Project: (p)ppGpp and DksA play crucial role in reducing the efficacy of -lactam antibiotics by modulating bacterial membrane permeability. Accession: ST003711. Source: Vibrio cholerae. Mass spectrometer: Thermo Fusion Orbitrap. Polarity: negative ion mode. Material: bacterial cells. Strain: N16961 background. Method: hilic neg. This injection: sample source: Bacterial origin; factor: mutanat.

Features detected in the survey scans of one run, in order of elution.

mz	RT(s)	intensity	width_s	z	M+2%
265.1481	1163	5.5e4	11	1	-
160.9113	1163	2.8e4	85	-	-
169.8771	1163	2.1e4	87	-	-
309.1746	1163	1.2e4	9	-	-
244.9612	1163	9.5e3	92	-	-
295.2280	1163	6.9e3	12	-	-
421.2268	1163	6.7e3	7	-	-
326.1108	1163	5.5e3	28	-	-
94.0296	1163	5.2e3	74	-	-
353.2006	1165	6.1e3	9	-	-
134.0471	1167	3.9e4	48	-	-
158.9117	1167	2.8e4	76	-	-
409.1460	1167	1.5e4	11	-	-
385.1015	1167	8.5e3	7	-	-
112.0402	1167	5.2e3	58	-	-
241.2174	1169	3.8e4	11	-	-
83.0249	1169	3.5e4	95	-	-
293.1795	1169	3.1e4	9	-	-
269.2124	1169	2.2e4	731	-	-
297.2437	1169	1.8e4	20	1	-
423.1617	1169	1.4e4	11	-	-
337.2057	1169	1.1e4	9	-	-
271.2281	1169	9.1e3	12	-	-
136.0514	1169	8.8e3	27	-	-
100.0038	1169	8.2e3	51	-	-
86.0245	1169	6.3e3	97	-	-
139.0512	1169	5.0e3	85	-	-
141.0304	1169	4.8e3	19	-	-
269.2488	1170	5.6e4	11	-	-
109.0406	1170	2.6e4	55	-	-
267.2332	1170	1.8e4	9	-	-
167.9832	1170	1.7e4	211	-	-
299.2593	1170	9.3e3	12	-	-
113.0355	1170	8.5e3	99	-	-
107.0249	1170	7.3e3	35	-	-
534.8480	1170	5.9e3	30	-	-
220.9710	1172	3.3e4	62	-	-
125.0355	1172	1.2e4	23	-	-
97.0405	1172	1.1e4	34	-	-
232.9792	1172	7.7e3	102	-	-
